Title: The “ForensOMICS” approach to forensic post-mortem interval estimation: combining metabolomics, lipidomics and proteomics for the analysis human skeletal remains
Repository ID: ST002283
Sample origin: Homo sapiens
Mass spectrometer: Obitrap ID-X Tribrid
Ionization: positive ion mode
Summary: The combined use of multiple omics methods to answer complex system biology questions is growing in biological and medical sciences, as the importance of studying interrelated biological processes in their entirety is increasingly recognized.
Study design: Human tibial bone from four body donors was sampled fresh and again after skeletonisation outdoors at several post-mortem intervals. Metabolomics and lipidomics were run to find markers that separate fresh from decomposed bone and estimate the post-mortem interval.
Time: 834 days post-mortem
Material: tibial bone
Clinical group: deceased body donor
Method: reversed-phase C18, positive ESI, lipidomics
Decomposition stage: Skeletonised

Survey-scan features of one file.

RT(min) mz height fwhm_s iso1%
5.24 727.5918 2.7e5 5 -
5.28 484.4144 3.6e5 9 30
5.28 492.3642 2.8e5 11 -
5.29 1024.7730 8.8e5 7 64
5.29 1001.6978 8.0e5 5 75
5.29 568.4572 4.2e5 4 43
5.29 996.7421 2.9e5 7 66
5.30 540.4270 4.1e5 5 -
5.30 583.0758 3.8e5 9 -
5.30 924.1398 3.6e5 7 -
5.31 629.5031 3.5e5 5 -
5.31 680.8062 3.3e5 3 -
5.31 1140.8184 3.3e5 6 -
5.31 624.9570 3.2e5 5 -
5.31 835.6198 3.2e5 8 -
5.31 713.0102 3.1e5 5 -
5.31 864.6247 2.7e5 7 -
5.31 735.0231 2.6e5 7 -
5.31 829.6796 2.5e5 4 -
5.31 642.5150 2.5e5 7 -
5.32 466.4108 1.0e6 5 -
5.32 584.4735 8.9e5 7 -
5.32 510.4368 8.8e5 7 -
5.32 1078.7308 7.1e5 6 67
5.32 814.5760 6.6e5 4 -
5.32 1124.8232 5.8e5 7 61
5.32 554.4628 5.6e5 6 26
5.32 878.6406 5.3e5 7 -
5.32 1168.8491 5.2e5 6 -
5.32 820.5987 5.2e5 7 29
5.32 843.5830 4.6e5 6 -
5.32 1008.7398 4.4e5 6 -
5.32 1055.6548 4.0e5 6 77
5.32 598.4889 3.8e5 5 40
5.32 804.6572 3.6e5 7 47
5.32 629.4684 3.4e5 6 -
5.32 887.6095 3.1e5 7 85
5.32 946.1534 2.7e5 7 80
5.32 572.4635 2.5e5 7 -
5.33 992.7451 7.0e5 7 -
5.33 583.5200 7.0e5 7 45
5.33 1019.6575 5.6e5 5 82
5.33 901.6250 5.4e5 7 106
5.33 964.7141 5.0e5 6 -
5.33 1045.6727 5.0e5 5 68
5.33 865.5955 4.6e5 6 78
5.33 791.5937 4.5e5 5 -
5.33 760.5416 3.5e5 11 -
5.33 436.4004 3.0e5 5 -
5.33 524.4161 2.8e5 7 -
5.33 1064.7152 2.7e5 5 81
5.33 480.4267 2.5e5 7 -
5.33 762.0508 2.4e5 6 67
5.35 888.1106 2.9e5 6 93
5.40 743.5663 4.4e5 6 -
5.41 820.6885 6.2e5 8 53
5.41 769.5824 1.1e6 6 57
5.41 472.4367 8.8e5 6 27
5.41 676.5727 8.1e5 6 42
5.41 631.5146 3.8e5 6 45
5.41 427.3788 3.8e5 7 -
5.41 888.1111 3.0e5 3 -
5.41 514.3768 2.6e5 3 55
5.41 835.7003 2.3e5 3 -
5.41 844.5864 2.3e5 10 -
5.47 740.6056 3.7e5 4 43
5.47 467.4142 2.7e5 4 -
5.47 946.6546 2.6e5 7 -
5.52 430.3768 3.2e5 4 -
5.53 627.4365 2.7e5 2 -
5.53 602.4888 2.6e5 7 -
5.53 627.5097 2.3e5 7 -
5.55 429.3733 9.2e5 7 -
5.55 469.3642 5.5e5 8 35
5.56 818.6730 4.5e5 7 43
5.58 499.2785 1.1e6 5 39
5.58 476.4105 4.2e5 5 36
5.58 598.4526 3.4e5 16 -
5.58 773.6173 2.9e5 28 -
5.58 525.2936 2.9e5 8 36
5.58 414.4313 2.9e5 5 -
5.58 510.0336 2.6e5 16 -
5.59 563.4034 7.6e5 7 -
5.60 492.4055 2.4e5 6 -
5.64 368.3321 5.6e5 6 27
5.65 382.3690 9.5e5 6 22
5.65 546.4421 7.2e5 6 41
5.65 1033.6735 6.6e5 6 84
5.66 717.5241 4.2e5 8 -
5.66 651.4558 3.7e5 6 -
5.66 612.7607 3.0e5 4 -
5.67 509.5045 6.1e5 7 50
5.67 740.6038 3.5e5 6 37
5.67 383.3318 3.3e5 6 31
5.67 1078.7311 2.9e5 7 66
5.67 712.5723 2.8e5 6 -
5.67 554.5623 2.7e5 7 -
5.68 568.5777 6.0e5 6 31
5.69 662.4758 4.5e5 6 36
5.69 695.5459 3.7e5 7 -
